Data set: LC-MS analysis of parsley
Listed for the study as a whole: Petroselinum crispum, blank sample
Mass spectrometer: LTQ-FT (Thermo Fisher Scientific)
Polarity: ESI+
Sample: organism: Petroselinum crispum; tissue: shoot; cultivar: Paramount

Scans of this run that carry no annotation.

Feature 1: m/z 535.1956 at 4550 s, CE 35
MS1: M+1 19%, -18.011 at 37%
[162.9419,37]
[176.8782,21]
[236.2917,6]
[253.1088,10]
[255.0080,9]
[287.1430,19]
[309.2928,9]
[319.3370,8]
[323.2263,11]
[329.1475,10]
[362.8170,8]
[372.9948,100]
[391.9783,13]
[401.3030,10]
[447.3900,14]
[461.5004,13]
[475.4153,15]
[476.0778,25]
[477.1349,35]
[488.9991,32]
[490.0664,7]
[491.2300,64]
[496.9545,12]
[503.4244,6]
[516.3661,11]
[517.2825,50]
[518.1680,9]
[520.0827,19]

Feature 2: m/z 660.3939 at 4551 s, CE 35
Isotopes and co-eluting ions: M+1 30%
[427.3894,2]
[445.2627,25]
[463.2673,96]
[607.2949,100]
[624.6959,2]
[642.2521,2]

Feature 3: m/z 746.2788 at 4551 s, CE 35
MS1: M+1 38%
[255.1477,64]
[295.3186,31]
[339.2823,37]
[370.2130,33]
[370.8806,26]
[395.2583,24]
[397.1956,55]
[411.3069,62]
[453.7720,84]
[463.8098,29]
[485.1767,24]
[487.3021,48]
[505.2493,23]
[529.1541,29]
[593.5854,37]
[601.5949,24]
[603.7291,73]
[634.7173,41]
[642.4634,24]
[657.4949,39]
[673.1176,53]
[688.1107,74]
[701.2859,100]
[704.5287,32]
[715.2060,86]
[728.6805,71]
[729.4376,55]
[732.9825,76]

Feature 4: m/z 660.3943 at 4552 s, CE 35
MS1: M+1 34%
[445.3459,23]
[463.2900,84]
[607.2869,100]
[625.1591,3]

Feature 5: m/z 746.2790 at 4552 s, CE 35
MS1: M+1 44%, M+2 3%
[258.2038,23]
[265.0785,17]
[287.9906,14]
[325.3829,22]
[351.0101,15]
[353.2291,31]
[407.4300,13]
[465.2701,24]
[514.3660,17]
[533.6371,12]
[535.8190,12]
[537.0860,14]
[549.7516,12]
[589.6168,44]
[601.8760,22]
[616.2516,15]
[618.4697,16]
[620.2786,18]
[629.3978,20]
[631.0255,35]
[645.3943,16]
[654.2336,15]
[673.0634,17]
[684.2623,17]
[702.6146,11]
[710.7012,38]
[711.7531,24]
[728.9988,100]

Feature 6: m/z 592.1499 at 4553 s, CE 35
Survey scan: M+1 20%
[449.2113,100]
[458.0201,14]
[459.0927,4]
[469.1676,3]

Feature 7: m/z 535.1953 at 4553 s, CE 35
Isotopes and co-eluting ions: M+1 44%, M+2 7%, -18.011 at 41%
[163.1962,23]
[252.2500,27]
[268.1796,18]
[271.3337,26]
[296.2895,17]
[310.6826,19]
[334.0033,19]
[340.0966,19]
[366.2910,27]
[372.9042,37]
[374.1109,44]
[378.4075,29]
[392.2800,21]
[405.1552,28]
[406.1808,17]
[415.4047,38]
[433.3154,49]
[448.0674,29]
[457.2853,21]
[462.9636,19]
[474.5401,50]
[475.1588,66]
[477.2722,88]
[489.9224,55]
[491.2280,36]
[512.6819,27]
[513.5186,22]
[518.4081,100]

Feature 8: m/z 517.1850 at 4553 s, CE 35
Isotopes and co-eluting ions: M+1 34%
[160.9788,8]
[163.0474,5]
[177.0653,84]
[199.1272,6]
[249.2243,3]
[269.1015,5]
[271.2600,4]
[291.1342,83]
[295.2061,5]
[308.2203,3]
[309.1046,4]
[311.1826,5]
[319.3854,4]
[323.2180,77]
[342.2656,3]
[353.0385,3]
[355.1689,15]
[371.3859,4]
[393.1682,9]
[399.4275,3]
[425.3458,3]
[453.1561,3]
[459.3143,4]
[460.3227,3]
[471.3686,3]
[485.2082,100]
[498.4155,5]
[499.3686,16]

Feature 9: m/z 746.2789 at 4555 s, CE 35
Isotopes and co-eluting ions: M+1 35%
[227.2688,8]
[263.2029,18]
[294.2440,12]
[387.2475,10]
[394.3794,17]
[436.8932,9]
[470.3033,8]
[503.3062,9]
[516.9257,15]
[518.1611,12]
[528.8016,11]
[535.6703,15]
[545.3875,13]
[551.5242,15]
[559.1052,8]
[599.6500,11]
[603.8196,18]
[605.0314,8]
[632.1892,14]
[647.6050,12]
[659.4516,8]
[671.3878,8]
[682.2845,19]
[689.0595,32]
[710.6374,11]
[711.3284,8]
[724.6109,18]
[729.1525,100]

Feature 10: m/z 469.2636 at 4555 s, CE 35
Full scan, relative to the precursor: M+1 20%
[184.1885,14]
[209.1382,5]
[219.0931,4]
[254.8123,4]
[257.3026,5]
[261.2416,4]
[267.1508,14]
[279.0973,6]
[281.0821,6]
[283.2644,4]
[287.3608,4]
[297.2282,7]
[338.3354,6]
[342.1671,4]
[377.2334,5]
[381.2079,4]
[397.4209,3]
[409.0818,9]
[411.1690,8]
[413.2124,5]
[414.0191,5]
[423.4056,8]
[424.2182,8]
[425.2921,11]
[427.8523,31]
[439.3129,6]
[451.3700,100]
[456.5218,9]

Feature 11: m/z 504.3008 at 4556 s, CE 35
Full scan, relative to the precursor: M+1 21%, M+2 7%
[147.0088,3]
[163.1023,3]
[191.0960,3]
[207.0590,20]
[219.1100,5]
[235.0146,2]
[251.1499,34]
[262.9898,4]
[278.8915,8]
[294.9256,8]
[307.2054,2]
[339.1586,4]
[350.8903,7]
[394.9367,3]
[397.0973,6]
[426.7358,12]
[468.0336,16]
[468.8627,100]

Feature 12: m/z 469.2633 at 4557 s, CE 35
[183.9623,15]
[223.0345,14]
[251.1508,8]
[253.1771,12]
[267.0963,10]
[267.9055,6]
[296.3139,9]
[298.2178,6]
[307.1468,7]
[308.8266,7]
[319.0242,11]
[325.2839,39]
[335.2071,8]
[337.2325,13]
[364.1728,5]
[367.1795,6]
[379.2319,9]
[381.1472,28]
[389.2116,6]
[391.3399,6]
[409.3958,31]
[411.2659,22]
[424.2737,15]
[428.0666,94]
[437.2848,6]
[450.4104,41]
[451.1329,100]
[451.8552,13]

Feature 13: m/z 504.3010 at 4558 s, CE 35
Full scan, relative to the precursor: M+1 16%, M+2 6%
[147.0802,3]
[163.0927,3]
[190.9838,5]
[207.0615,19]
[219.0882,5]
[234.8425,3]
[251.1042,35]
[263.0306,5]
[279.0783,8]
[294.9962,9]
[307.0294,3]
[338.9409,10]
[350.9873,6]
[368.9357,2]
[394.9374,4]
[397.0349,6]
[426.9501,9]
[468.1505,19]
[468.9169,100]

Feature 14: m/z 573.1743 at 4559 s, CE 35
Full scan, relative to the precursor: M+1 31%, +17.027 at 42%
[175.1105,23]
[203.1112,52]
[217.2095,21]
[225.0278,25]
[239.0213,17]
[269.2893,26]
[287.1564,100]
[288.0927,49]
[323.0723,37]
[359.3633,17]
[367.2524,17]
[371.0690,28]
[372.0718,18]
[383.3820,31]
[409.3064,25]
[414.8916,27]
[425.3093,23]
[427.3024,19]
[430.0181,39]
[430.6539,29]
[431.6979,29]
[459.2095,30]
[488.9763,18]
[533.1354,26]
[539.2239,38]
[543.1798,21]
[555.3120,31]
[556.4017,77]

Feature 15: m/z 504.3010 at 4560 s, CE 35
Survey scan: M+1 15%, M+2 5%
[147.0124,3]
[163.0747,2]
[191.0344,4]
[207.0969,19]
[219.0684,5]
[235.0013,2]
[251.0630,32]
[263.0620,4]
[279.1091,6]
[294.9622,8]
[306.9529,3]
[338.8300,10]
[350.7947,7]
[394.8806,2]
[396.9940,5]
[426.8897,9]
[467.8140,6]
[468.8632,100]

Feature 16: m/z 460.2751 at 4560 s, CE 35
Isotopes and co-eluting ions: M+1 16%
[147.1057,4]
[207.0819,23]
[251.0408,4]
[263.0495,4]
[294.9175,10]
[352.9615,3]
[382.9340,8]
[423.9781,9]
[424.8626,100]
[443.1927,2]

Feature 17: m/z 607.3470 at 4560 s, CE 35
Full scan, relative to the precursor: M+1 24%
[195.0332,11]
[267.1748,27]
[269.2417,15]
[271.0464,100]
[275.1256,5]
[285.1959,14]
[287.2692,7]
[303.1777,12]
[321.2074,19]
[339.1426,41]
[359.2414,7]
[371.2634,6]
[377.2116,20]
[379.2599,7]
[395.2672,84]
[463.3638,41]
[464.0241,5]
[475.0886,65]
[479.2474,16]
[511.4563,5]
[515.4245,7]
[529.4764,14]
[533.3588,10]
[547.4006,5]
[553.3289,11]
[571.3041,40]
[588.8502,10]
[589.5115,63]

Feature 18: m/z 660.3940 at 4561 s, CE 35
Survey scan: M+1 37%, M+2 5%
[375.3116,2]
[446.3383,18]
[462.7050,2]
[463.5484,23]
[464.4428,73]
[466.2281,2]
[590.0700,3]
[608.3380,100]
[625.7553,4]
[643.4395,6]

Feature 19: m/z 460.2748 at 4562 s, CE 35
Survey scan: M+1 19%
[207.1334,16]
[251.0669,4]
[295.1041,7]
[350.8372,3]
[352.9861,5]
[382.7277,9]
[424.2464,24]
[424.9609,100]
[442.1614,5]

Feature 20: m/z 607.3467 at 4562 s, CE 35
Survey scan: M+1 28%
[195.0566,8]
[267.2090,24]
[269.2644,21]
[271.0516,100]
[275.1378,7]
[285.2169,12]
[303.1003,8]
[321.1388,15]
[339.3111,38]
[359.2183,6]
[361.2083,5]
[377.3091,19]
[395.2343,75]
[403.1199,5]
[445.3408,6]
[463.3602,31]
[475.0759,60]
[479.3633,13]
[511.4045,5]
[515.2594,7]
[529.3917,11]
[533.3721,11]
[543.3770,5]
[547.3326,6]
[553.3586,10]
[571.4467,37]
[588.8862,11]
[589.5103,48]

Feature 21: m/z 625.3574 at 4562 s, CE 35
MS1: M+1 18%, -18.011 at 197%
[287.0953,9]
[335.2001,11]
[341.3015,12]
[359.3336,10]
[365.1957,11]
[379.3758,15]
[381.3359,9]
[391.4219,11]
[395.3013,12]
[403.1300,9]
[411.7227,9]
[413.3698,15]
[453.2740,12]
[456.8206,10]
[465.5201,9]
[495.6812,15]
[510.4056,10]
[511.1443,14]
[523.0626,10]
[549.4665,15]
[551.4395,14]
[553.4182,18]
[555.5723,8]
[565.5178,49]
[576.4493,9]
[578.9117,11]
[581.2938,12]
[607.2396,100]

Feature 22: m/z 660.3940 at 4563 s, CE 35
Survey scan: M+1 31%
[375.1629,2]
[445.2965,7]
[446.3959,14]
[463.2791,18]
[464.3221,85]
[608.2632,100]
[625.9436,5]
[643.2744,6]

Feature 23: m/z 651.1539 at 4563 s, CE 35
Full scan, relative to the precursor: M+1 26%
[271.0673,100]
[403.2027,3]
[433.1730,5]
[475.2056,3]
[519.0466,61]
[565.0314,2]

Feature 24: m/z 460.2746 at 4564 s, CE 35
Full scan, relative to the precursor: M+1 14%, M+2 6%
[147.0042,3]
[207.0729,19]
[251.0466,3]
[294.8136,11]
[350.9209,2]
[353.0320,5]
[382.8941,9]
[424.3513,23]
[424.9674,100]

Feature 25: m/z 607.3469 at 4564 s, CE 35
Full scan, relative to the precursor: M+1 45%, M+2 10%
[195.1925,12]
[210.9952,5]
[233.2228,5]
[248.9881,5]
[257.3122,5]
[267.1133,26]
[269.1755,28]
[271.0726,100]
[275.3122,5]
[285.1232,12]
[287.2499,5]
[303.1855,14]
[321.2462,15]
[339.2470,38]
[359.3339,9]
[377.2933,18]
[395.2570,85]
[463.2951,52]
[475.1874,68]
[479.3734,11]
[487.2960,6]
[515.3310,7]
[529.3404,14]
[533.3754,12]
[547.2884,6]
[553.3630,20]
[571.4129,42]
[589.3552,77]

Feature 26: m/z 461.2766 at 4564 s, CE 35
[147.0314,3]
[207.0227,7]
[208.0861,10]
[251.1319,2]
[252.0513,3]
[295.1518,2]
[296.0048,3]
[353.1599,2]
[354.1685,3]
[383.1909,4]
[383.8530,7]
[425.1618,20]
[425.9842,100]
[443.4491,5]

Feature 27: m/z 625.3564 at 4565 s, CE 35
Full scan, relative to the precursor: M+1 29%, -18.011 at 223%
[275.1252,11]
[299.2844,10]
[301.1121,16]
[311.0974,10]
[329.2442,14]
[359.0209,16]
[363.0179,17]
[378.9782,10]
[393.2045,13]
[413.4371,20]
[421.2697,46]
[463.3481,39]
[472.2938,20]
[479.1238,10]
[481.8563,44]
[519.5170,10]
[544.2679,11]
[545.2988,10]
[551.2411,53]
[565.1284,20]
[567.2906,17]
[571.5950,16]
[579.3260,11]
[583.2286,16]
[593.3821,17]
[606.7463,25]
[607.5275,100]
[608.3040,30]

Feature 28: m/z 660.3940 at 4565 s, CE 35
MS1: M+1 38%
[367.3814,2]
[407.0413,3]
[445.3901,9]
[446.4277,12]
[463.2653,18]
[464.3694,60]
[481.1784,3]
[590.2160,2]
[608.3527,100]
[620.1496,2]
[626.2744,3]
[643.4251,4]

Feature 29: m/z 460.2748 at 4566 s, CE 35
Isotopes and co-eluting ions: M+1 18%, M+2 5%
[147.0805,3]
[207.0897,10]
[208.0781,12]
[251.0124,2]
[255.1817,2]
[294.8469,3]
[295.8397,7]
[354.0724,3]
[383.7788,9]
[425.0662,14]
[425.9738,100]
[443.3799,5]

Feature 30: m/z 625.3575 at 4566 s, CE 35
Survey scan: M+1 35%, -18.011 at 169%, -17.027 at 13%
[251.2994,10]
[254.9300,7]
[335.1745,8]
[349.1779,11]
[365.1680,10]
[367.3543,8]
[379.2017,9]
[382.9312,15]
[395.2970,8]
[403.3431,8]
[413.3395,12]
[435.3049,24]
[437.2091,8]
[479.2661,13]
[493.3467,9]
[495.2662,12]
[529.6562,10]
[537.6764,11]
[547.2262,15]
[549.4519,7]
[551.4002,8]
[565.2996,26]
[567.5346,19]
[578.9441,10]
[589.3289,10]
[591.5023,8]
[599.7161,8]
[607.3039,100]
